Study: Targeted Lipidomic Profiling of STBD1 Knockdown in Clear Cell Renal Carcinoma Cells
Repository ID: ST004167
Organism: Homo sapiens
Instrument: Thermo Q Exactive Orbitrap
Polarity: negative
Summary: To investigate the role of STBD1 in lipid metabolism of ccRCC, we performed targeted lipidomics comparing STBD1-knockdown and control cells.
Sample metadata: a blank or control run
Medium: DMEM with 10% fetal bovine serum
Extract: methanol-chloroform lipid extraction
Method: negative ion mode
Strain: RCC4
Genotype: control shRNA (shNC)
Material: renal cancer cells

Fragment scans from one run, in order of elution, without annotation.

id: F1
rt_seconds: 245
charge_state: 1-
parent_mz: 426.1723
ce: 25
m/z|int
99.9241|999
115.9193|999
381.1739|878
144.9229|348
344.0703|266
101.0482|244

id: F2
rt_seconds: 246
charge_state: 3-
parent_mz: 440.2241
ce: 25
m/z|int
440.2246|999
155.9511|190
235.9252|161
615.6589|127
97.4803|123
215.8436|117
924.6023|112
873.5499|111
239.3577|105
211.5150|104
142.9619|103
210.6131|95
140.7059|95
534.4264|94
96.2541|90
92.2789|87

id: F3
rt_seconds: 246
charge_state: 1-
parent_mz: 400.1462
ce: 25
m/z|int
400.1485|999
364.1710|446
118.8982|175
374.7135|172
227.2667|168
128.9244|162
86.9190|147

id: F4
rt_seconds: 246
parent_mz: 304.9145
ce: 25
m/z|int
174.9557|999
146.9596|112
270.0111|81
79.3087|80
84.7293|71
210.6918|65

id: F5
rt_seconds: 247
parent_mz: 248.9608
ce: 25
m/z|int
112.9844|999

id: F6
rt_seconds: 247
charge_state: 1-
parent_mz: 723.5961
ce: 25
m/z|int
283.2646|999
723.5959|274
381.7216|69
412.7219|60

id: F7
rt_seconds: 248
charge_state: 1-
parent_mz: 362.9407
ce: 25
m/z|int
158.9769|999
100.7326|215
115.9195|201
82.8361|175
82.9443|169

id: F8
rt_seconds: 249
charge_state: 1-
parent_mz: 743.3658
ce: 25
m/z|int
159.0842|999
337.8239|215
475.4585|210
552.8793|195
644.7701|193
273.3033|176
316.0251|174
277.2635|168

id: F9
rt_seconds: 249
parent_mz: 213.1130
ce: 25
m/z|int
213.1128|999
118.9226|721
169.1236|375
169.0871|313
197.9923|308
77.9182|196

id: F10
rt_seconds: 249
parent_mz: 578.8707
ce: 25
m/z|int
97.4802|999
154.9086|453
487.6931|451
92.6127|443
138.5622|422
146.1589|414
100.5465|408
79.3481|393

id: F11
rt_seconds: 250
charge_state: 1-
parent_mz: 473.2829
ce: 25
m/z|int
473.2821|999
99.9239|135
404.0420|109
307.2810|108

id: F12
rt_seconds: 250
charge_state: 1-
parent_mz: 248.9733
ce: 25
m/z|int
248.9731|999
112.9843|11

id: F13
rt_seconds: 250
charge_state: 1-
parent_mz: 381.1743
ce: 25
m/z|int
381.1738|999
116.9275|294
99.9245|123
115.9191|50
337.1839|29
100.9320|26
100.0161|24

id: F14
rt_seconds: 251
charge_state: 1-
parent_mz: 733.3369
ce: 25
m/z|int
357.2233|999
357.7368|947
490.0980|930
299.1038|890
161.0342|883
145.9301|867
227.2598|846
472.8098|841
96.9646|776
97.0180|692

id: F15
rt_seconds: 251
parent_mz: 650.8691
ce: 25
m/z|int
174.9557|999
242.9435|724
310.9301|577
378.9148|388
454.2883|289
84.0907|274

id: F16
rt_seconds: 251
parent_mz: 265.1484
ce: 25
m/z|int
265.1480|999
96.9580|98
89.0749|65
226.0662|64

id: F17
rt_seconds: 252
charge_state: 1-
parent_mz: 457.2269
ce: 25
m/z|int
115.9195|999
100.9319|325
172.9540|242
116.9276|149
174.9550|137
99.9242|131

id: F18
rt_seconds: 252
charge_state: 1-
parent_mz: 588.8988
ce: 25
m/z|int
112.9841|999
577.0803|477
248.9597|418
463.4914|401

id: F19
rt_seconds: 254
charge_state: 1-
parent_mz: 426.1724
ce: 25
m/z|int
381.1736|999
397.1018|767
208.7621|657
99.9237|646
315.1229|639
345.8945|638
229.9622|604
96.1036|586
137.8701|555

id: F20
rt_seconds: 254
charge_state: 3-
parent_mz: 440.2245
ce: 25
m/z|int
440.2216|999
235.9260|490
97.4779|468
936.9750|263
907.3845|263
278.9569|246
182.4826|228
121.1864|223
140.2599|216
176.6877|213
101.3025|210
92.7338|207
85.0529|202
76.3456|197
101.3127|193
182.3631|192

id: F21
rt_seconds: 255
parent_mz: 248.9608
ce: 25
m/z|int
112.9844|999

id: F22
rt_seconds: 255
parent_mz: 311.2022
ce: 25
m/z|int
174.9553|999
311.1985|504
146.9608|171
149.0960|104
166.1018|69
221.2690|68

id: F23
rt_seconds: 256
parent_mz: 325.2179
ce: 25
m/z|int
325.2167|999
147.9438|145
147.8954|137
99.8701|118

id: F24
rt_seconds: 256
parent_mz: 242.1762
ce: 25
m/z|int
242.1750|999
174.9551|867
146.9604|219
156.9800|144

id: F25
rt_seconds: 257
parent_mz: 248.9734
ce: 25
m/z|int
248.9732|999
112.9844|9

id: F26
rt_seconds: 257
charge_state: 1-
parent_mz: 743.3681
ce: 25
m/z|int
159.0838|999
285.8583|206
338.3188|202
315.0885|189

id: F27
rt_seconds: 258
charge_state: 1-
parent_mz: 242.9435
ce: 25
m/z|int
174.9553|999
146.9602|270
225.1492|90
238.9301|44
157.0380|41

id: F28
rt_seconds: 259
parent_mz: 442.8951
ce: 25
m/z|int
102.9550|999
97.4762|739
97.4818|472
325.4001|394
279.0366|390
104.7188|366
114.4249|350
171.7826|341
337.5240|334
116.6549|328
94.1540|318

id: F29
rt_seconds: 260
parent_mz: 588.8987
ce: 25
m/z|int
112.9841|999
416.9922|322
471.0536|313
248.9589|284

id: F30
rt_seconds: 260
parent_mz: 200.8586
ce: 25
m/z|int
200.8590|999
139.1121|267
99.9242|215
183.1028|212
139.0759|133
157.0864|128
